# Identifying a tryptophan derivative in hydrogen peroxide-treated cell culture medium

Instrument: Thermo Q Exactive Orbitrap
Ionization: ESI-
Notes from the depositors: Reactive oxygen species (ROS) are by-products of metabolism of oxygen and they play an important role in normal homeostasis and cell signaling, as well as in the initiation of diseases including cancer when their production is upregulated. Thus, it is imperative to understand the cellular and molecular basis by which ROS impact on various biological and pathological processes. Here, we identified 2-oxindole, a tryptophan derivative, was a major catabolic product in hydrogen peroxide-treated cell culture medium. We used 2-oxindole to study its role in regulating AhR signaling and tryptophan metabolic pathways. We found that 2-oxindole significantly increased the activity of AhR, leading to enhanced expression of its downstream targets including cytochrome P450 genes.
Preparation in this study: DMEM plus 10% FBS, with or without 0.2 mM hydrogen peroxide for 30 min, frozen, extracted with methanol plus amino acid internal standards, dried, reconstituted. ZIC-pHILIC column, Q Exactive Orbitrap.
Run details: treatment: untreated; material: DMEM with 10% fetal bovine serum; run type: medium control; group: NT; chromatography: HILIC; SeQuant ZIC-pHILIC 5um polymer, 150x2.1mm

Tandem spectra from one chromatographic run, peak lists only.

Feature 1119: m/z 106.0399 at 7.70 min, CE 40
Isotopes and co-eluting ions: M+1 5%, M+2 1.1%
| m/z | rel. int. |
|---|---|
| 64.0183 | 19 |
| 65.0136 | 19 |
| 80.0429 | 16 |
| 106.0400 | 100 |

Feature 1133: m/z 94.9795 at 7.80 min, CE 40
| m/z | rel. int. |
|---|---|
| 76.9689 | 100 |
| 94.9795 | 46 |

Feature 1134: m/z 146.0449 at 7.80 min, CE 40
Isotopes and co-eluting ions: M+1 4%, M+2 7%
| m/z | rel. int. |
|---|---|
| 53.9763 | 48 |
| 61.0516 | 45 |
| 74.0237 | 100 |
| 77.9747 | 42 |
| 106.0774 | 46 |
| 134.0344 | 47 |

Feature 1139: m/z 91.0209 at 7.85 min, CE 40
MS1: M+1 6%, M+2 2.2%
| m/z | rel. int. |
|---|---|
| 55.9288 | 9 |
| 59.9660 | 22 |
| 74.9897 | 100 |
| 75.9608 | 20 |
| 91.0207 | 17 |

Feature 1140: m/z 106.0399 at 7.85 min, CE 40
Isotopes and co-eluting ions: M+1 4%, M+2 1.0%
| m/z | rel. int. |
|---|---|
| 50.3715 | 41 |
| 61.5194 | 35 |
| 65.0134 | 100 |
| 87.8041 | 39 |
| 90.7498 | 36 |

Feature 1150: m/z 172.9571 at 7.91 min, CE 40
| m/z | rel. int. |
|---|---|
| 76.9687 | 7 |
| 133.8866 | 6 |
| 154.9462 | 100 |
| 172.9570 | 19 |

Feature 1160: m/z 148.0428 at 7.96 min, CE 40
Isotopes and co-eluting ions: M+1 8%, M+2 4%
| m/z | rel. int. |
|---|---|
| 52.9168 | 68 |
| 67.6934 | 80 |
| 69.7027 | 66 |
| 69.8389 | 87 |
| 133.8900 | 100 |

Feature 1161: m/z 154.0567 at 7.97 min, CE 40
| m/z | rel. int. |
|---|---|
| 69.5340 | 88 |
| 94.0445 | 83 |
| 105.1482 | 95 |
| 133.8905 | 100 |

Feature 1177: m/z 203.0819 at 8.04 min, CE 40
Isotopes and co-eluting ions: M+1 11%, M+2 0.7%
| m/z | rel. int. |
|---|---|
| 51.1393 | 52 |
| 67.5289 | 48 |
| 100.5451 | 52 |
| 101.7830 | 48 |
| 113.2146 | 56 |
| 114.7743 | 60 |
| 116.0497 | 100 |
| 133.8891 | 63 |
| 169.6432 | 46 |
| 203.0816 | 81 |

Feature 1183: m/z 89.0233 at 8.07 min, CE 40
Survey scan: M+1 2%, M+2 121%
| m/z | rel. int. |
|---|---|
| 52.1063 | 76 |
| 65.6887 | 95 |
| 70.5571 | 80 |
| 77.2344 | 100 |
| 82.9198 | 88 |

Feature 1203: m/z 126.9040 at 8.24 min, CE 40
| m/z | rel. int. |
|---|---|
| 52.5429 | 4 |
| 60.9500 | 4 |
| 73.7930 | 4 |
| 77.2693 | 4 |
| 79.0876 | 4 |
| 126.9040 | 100 |

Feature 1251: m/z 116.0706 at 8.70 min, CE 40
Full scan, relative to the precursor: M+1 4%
| m/z | rel. int. |
|---|---|
| 96.2065 | 15 |
| 116.0704 | 100 |

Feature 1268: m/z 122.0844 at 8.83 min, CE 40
| m/z | rel. int. |
|---|---|
| 71.1976 | 44 |
| 81.9617 | 39 |
| 122.0844 | 100 |

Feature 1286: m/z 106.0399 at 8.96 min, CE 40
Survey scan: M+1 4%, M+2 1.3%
| m/z | rel. int. |
|---|---|
| 54.9967 | 10 |
| 64.0180 | 19 |
| 65.0134 | 28 |
| 106.0400 | 100 |

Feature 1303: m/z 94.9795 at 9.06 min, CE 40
| m/z | rel. int. |
|---|---|
| 76.9689 | 100 |
| 94.9795 | 49 |

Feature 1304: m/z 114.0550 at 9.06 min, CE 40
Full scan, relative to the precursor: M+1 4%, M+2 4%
| m/z | rel. int. |
|---|---|
| 52.9422 | 14 |
| 63.2322 | 14 |
| 65.0559 | 14 |
| 92.7610 | 13 |
| 104.8143 | 14 |
| 114.0549 | 100 |

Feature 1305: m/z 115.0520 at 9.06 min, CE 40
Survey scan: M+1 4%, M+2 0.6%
| m/z | rel. int. |
|---|---|
| 51.3078 | 14 |
| 76.7930 | 15 |
| 78.6612 | 14 |
| 87.8075 | 14 |
| 115.0520 | 100 |

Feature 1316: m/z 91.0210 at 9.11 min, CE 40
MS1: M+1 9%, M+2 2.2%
| m/z | rel. int. |
|---|---|
| 56.5654 | 7 |
| 56.5687 | 9 |
| 59.9660 | 24 |
| 74.9896 | 100 |
| 91.0206 | 12 |

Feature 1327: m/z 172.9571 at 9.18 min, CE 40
| m/z | rel. int. |
|---|---|
| 76.9689 | 7 |
| 154.9465 | 100 |
| 172.9569 | 21 |

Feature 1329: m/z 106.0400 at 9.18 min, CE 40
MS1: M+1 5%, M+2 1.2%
| m/z | rel. int. |
|---|---|
| 58.2766 | 13 |
| 65.0133 | 100 |
| 88.3831 | 18 |

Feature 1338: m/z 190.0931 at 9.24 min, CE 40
| m/z | rel. int. |
|---|---|
| 75.0114 | 22 |
| 127.0757 | 29 |
| 172.0692 | 59 |
| 190.0936 | 100 |

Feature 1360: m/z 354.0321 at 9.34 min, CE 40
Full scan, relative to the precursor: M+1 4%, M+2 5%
| m/z | rel. int. |
|---|---|
| 54.4032 | 17 |
| 81.6073 | 16 |
| 97.7900 | 18 |
| 100.5662 | 15 |
| 100.9302 | 15 |
| 116.9266 | 15 |
| 216.5061 | 45 |
| 216.5316 | 100 |
| 226.2726 | 16 |
| 297.5171 | 15 |

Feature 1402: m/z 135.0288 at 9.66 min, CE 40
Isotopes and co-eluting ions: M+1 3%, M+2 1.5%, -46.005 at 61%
| m/z | rel. int. |
|---|---|
| 75.0076 | 100 |
| 112.5915 | 23 |
| 132.3768 | 27 |
| 135.0294 | 46 |

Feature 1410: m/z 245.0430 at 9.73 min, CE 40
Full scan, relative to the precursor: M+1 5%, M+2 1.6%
| m/z | rel. int. |
|---|---|
| 59.9901 | 30 |
| 69.8372 | 26 |
| 72.5984 | 27 |
| 78.9576 | 32 |
| 161.3311 | 28 |
| 221.6172 | 100 |
| 224.4607 | 29 |

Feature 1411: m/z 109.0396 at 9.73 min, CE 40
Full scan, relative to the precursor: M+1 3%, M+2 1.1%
| m/z | rel. int. |
|---|---|
| 58.7982 | 43 |
| 67.0290 | 100 |
| 80.2927 | 42 |
| 94.3179 | 48 |

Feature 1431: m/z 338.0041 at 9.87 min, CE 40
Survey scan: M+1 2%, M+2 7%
| m/z | rel. int. |
|---|---|
| 53.9498 | 78 |
| 105.9853 | 84 |
| 157.1317 | 100 |
| 269.2168 | 86 |

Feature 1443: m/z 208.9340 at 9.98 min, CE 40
| m/z | rel. int. |
|---|---|
| 56.1049 | 72 |
| 88.3873 | 80 |
| 96.4109 | 75 |
| 105.2252 | 78 |
| 109.6695 | 72 |
| 115.9102 | 62 |
| 116.4137 | 69 |
| 125.5840 | 66 |
| 133.8898 | 83 |
| 157.1327 | 100 |

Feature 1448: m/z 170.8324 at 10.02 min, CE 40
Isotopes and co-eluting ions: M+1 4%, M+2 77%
| m/z | rel. int. |
|---|---|
| 63.8551 | 3 |
| 65.8642 | 3 |
| 69.7478 | 3 |
| 76.1376 | 3 |
| 94.3654 | 4 |
| 103.7232 | 4 |
| 107.6557 | 4 |
| 110.0240 | 3 |
| 133.8870 | 4 |
| 170.8323 | 100 |

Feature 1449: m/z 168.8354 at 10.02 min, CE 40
| m/z | rel. int. |
|---|---|
| 52.4633 | 5 |
| 85.2277 | 5 |
| 115.4522 | 5 |
| 138.2985 | 5 |
| 140.2667 | 5 |
| 168.8355 | 100 |

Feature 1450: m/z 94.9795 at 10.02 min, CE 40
| m/z | rel. int. |
|---|---|
| 61.4930 | 99 |
| 62.4199 | 100 |
| 67.9831 | 88 |
| 68.9311 | 88 |
| 69.7047 | 89 |

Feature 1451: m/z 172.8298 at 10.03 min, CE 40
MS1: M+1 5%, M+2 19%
| m/z | rel. int. |
|---|---|
| 133.8875 | 6 |
| 145.0337 | 5 |
| 154.9462 | 7 |
| 172.8300 | 100 |

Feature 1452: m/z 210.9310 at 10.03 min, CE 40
| m/z | rel. int. |
|---|---|
| 55.6324 | 99 |
| 76.1685 | 87 |
| 87.7633 | 86 |
| 88.1973 | 100 |
| 88.3488 | 88 |

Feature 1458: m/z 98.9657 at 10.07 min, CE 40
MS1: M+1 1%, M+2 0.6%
| m/z | rel. int. |
|---|---|
| 54.8886 | 84 |
| 65.1001 | 88 |
| 66.1762 | 100 |
| 69.8043 | 89 |

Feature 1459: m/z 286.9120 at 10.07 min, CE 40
| m/z | rel. int. |
|---|---|
| 61.1144 | 14 |
| 62.7002 | 17 |
| 105.4868 | 14 |
| 217.5468 | 100 |

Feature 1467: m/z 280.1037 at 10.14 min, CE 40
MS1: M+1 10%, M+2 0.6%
| m/z | rel. int. |
|---|---|
| 78.2963 | 21 |
| 104.4444 | 15 |
| 115.4429 | 16 |
| 171.7975 | 17 |
| 217.6759 | 100 |
| 259.4254 | 15 |
| 273.4320 | 20 |

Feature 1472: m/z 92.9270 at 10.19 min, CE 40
| m/z | rel. int. |
|---|---|
| 54.9268 | 43 |
| 69.5404 | 41 |
| 69.8347 | 59 |
| 76.7684 | 39 |
| 90.6349 | 39 |
| 92.9268 | 100 |

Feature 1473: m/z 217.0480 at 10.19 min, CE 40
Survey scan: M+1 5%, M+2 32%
| m/z | rel. int. |
|---|---|
| 83.0164 | 76 |
| 84.0093 | 75 |
| 125.9015 | 79 |
| 133.8883 | 100 |
| 157.1397 | 100 |
| 187.0029 | 92 |
| 213.8097 | 82 |

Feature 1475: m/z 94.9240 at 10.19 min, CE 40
| m/z | rel. int. |
|---|---|
| 54.8154 | 5 |
| 69.8384 | 6 |
| 75.8107 | 5 |
| 76.9689 | 100 |
| 94.9244 | 8 |

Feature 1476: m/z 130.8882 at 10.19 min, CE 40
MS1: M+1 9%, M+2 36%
| m/z | rel. int. |
|---|---|
| 62.6777 | 16 |
| 90.4073 | 13 |
| 129.0770 | 14 |
| 130.8885 | 100 |

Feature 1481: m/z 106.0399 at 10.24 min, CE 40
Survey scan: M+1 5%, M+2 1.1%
| m/z | rel. int. |
|---|---|
| 53.4702 | 12 |
| 64.0181 | 16 |
| 65.0133 | 23 |
| 87.5511 | 14 |
| 104.4111 | 13 |
| 106.0400 | 100 |

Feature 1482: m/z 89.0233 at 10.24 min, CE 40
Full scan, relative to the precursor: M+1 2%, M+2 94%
| m/z | rel. int. |
|---|---|
| 57.7251 | 86 |
| 70.8776 | 86 |
| 78.2939 | 100 |

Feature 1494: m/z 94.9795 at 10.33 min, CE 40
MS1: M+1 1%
| m/z | rel. int. |
|---|---|
| 76.9688 | 100 |
| 94.9794 | 55 |

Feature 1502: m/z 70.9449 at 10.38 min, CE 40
| m/z | rel. int. |
|---|---|
| 50.4644 | 82 |
| 50.5796 | 92 |
| 51.3252 | 78 |
| 51.3948 | 85 |
| 51.8300 | 88 |
| 56.2969 | 89 |
| 56.3299 | 82 |
| 62.1050 | 100 |
| 64.6185 | 82 |
| 65.9864 | 87 |

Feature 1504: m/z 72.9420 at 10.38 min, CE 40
| m/z | rel. int. |
|---|---|
| 60.1364 | 100 |

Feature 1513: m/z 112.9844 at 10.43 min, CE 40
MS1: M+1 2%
| m/z | rel. int. |
|---|---|
| 50.4434 | 7 |
| 56.6683 | 9 |
| 62.6790 | 11 |
| 65.2988 | 8 |
| 68.9946 | 100 |
| 78.2954 | 10 |
| 79.3090 | 8 |
| 82.8189 | 7 |
| 88.2991 | 8 |
| 104.2910 | 8 |

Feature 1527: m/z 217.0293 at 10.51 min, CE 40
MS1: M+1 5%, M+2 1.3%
| m/z | rel. int. |
|---|---|
| 59.9295 | 98 |
| 72.2709 | 83 |
| 90.0912 | 100 |
| 115.3911 | 96 |

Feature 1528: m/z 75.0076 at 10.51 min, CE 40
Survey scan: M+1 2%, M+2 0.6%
| m/z | rel. int. |
|---|---|
| 75.0077 | 100 |

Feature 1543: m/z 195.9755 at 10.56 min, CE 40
| m/z | rel. int. |
|---|---|
| 67.0735 | 88 |
| 67.9495 | 84 |
| 157.1332 | 100 |

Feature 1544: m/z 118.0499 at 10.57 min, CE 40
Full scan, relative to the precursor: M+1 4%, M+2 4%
| m/z | rel. int. |
|---|---|
| 72.0079 | 62 |
| 74.0238 | 100 |
| 100.5654 | 28 |

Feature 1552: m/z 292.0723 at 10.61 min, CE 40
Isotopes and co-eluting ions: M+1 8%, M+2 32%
| m/z | rel. int. |
|---|---|
| 74.0267 | 73 |
| 94.8581 | 74 |
| 133.8883 | 100 |
| 187.0011 | 65 |
| 198.9276 | 84 |

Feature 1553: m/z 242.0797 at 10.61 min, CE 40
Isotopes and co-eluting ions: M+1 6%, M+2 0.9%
| m/z | rel. int. |
|---|---|
| 65.9690 | 11 |
| 78.9579 | 100 |
| 79.9751 | 11 |
| 140.1405 | 12 |
| 152.9950 | 21 |
| 153.0154 | 12 |
| 168.0424 | 56 |
| 186.9954 | 14 |
| 242.0804 | 88 |

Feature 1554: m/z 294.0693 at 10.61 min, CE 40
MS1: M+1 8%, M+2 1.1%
| m/z | rel. int. |
|---|---|
| 167.0776 | 15 |
| 189.0821 | 14 |
| 217.0297 | 22 |
| 217.0551 | 100 |
| 250.0275 | 13 |

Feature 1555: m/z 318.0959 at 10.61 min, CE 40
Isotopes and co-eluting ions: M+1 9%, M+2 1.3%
| m/z | rel. int. |
|---|---|
| 92.8667 | 37 |
| 112.9782 | 41 |
| 157.1314 | 41 |
| 221.1733 | 43 |
| 221.1952 | 100 |
| 250.8310 | 35 |
| 250.9578 | 45 |
| 315.6728 | 39 |

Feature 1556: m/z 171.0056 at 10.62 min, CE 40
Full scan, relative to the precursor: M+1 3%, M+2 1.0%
| m/z | rel. int. |
|---|---|
| 78.9579 | 100 |
| 96.9686 | 5 |
| 131.8634 | 4 |
| 154.9807 | 5 |
| 171.0056 | 10 |

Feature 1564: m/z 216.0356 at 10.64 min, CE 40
| m/z | rel. int. |
|---|---|
| 71.1048 | 89 |
| 85.0875 | 83 |
| 100.5683 | 93 |
| 104.7350 | 91 |
| 133.8923 | 100 |

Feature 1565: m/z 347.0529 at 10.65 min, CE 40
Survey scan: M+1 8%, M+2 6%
| m/z | rel. int. |
|---|---|
| 105.0245 | 80 |
| 135.9137 | 70 |
| 148.9448 | 84 |
| 181.7894 | 81 |
| 205.1766 | 69 |
| 279.3418 | 100 |
| 312.7202 | 85 |

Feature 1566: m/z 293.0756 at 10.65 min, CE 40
| m/z | rel. int. |
|---|---|
| 56.9226 | 74 |
| 71.0072 | 81 |
| 157.1360 | 77 |
| 166.0642 | 100 |

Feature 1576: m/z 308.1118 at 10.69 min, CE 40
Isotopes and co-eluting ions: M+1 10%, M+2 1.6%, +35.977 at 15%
| m/z | rel. int. |
|---|---|
| 60.8291 | 14 |
| 72.5203 | 12 |
| 76.2272 | 14 |
| 79.6630 | 14 |
| 108.5853 | 13 |
| 126.5423 | 12 |
| 211.0641 | 15 |
| 217.1989 | 100 |
| 234.6767 | 13 |
| 287.7311 | 14 |

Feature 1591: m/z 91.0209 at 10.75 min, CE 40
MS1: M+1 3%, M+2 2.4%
| m/z | rel. int. |
|---|---|
| 53.9395 | 10 |
| 59.9658 | 15 |
| 68.8941 | 10 |
| 74.9896 | 100 |
| 75.9610 | 15 |

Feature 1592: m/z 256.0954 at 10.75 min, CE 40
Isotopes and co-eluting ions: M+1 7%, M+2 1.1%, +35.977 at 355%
| m/z | rel. int. |
|---|---|
| 62.6780 | 37 |
| 67.2724 | 32 |
| 88.3863 | 39 |
| 115.4456 | 33 |
| 124.4856 | 32 |
| 128.2417 | 31 |
| 133.8880 | 37 |
| 218.2034 | 100 |
| 218.2294 | 92 |
| 248.5400 | 35 |
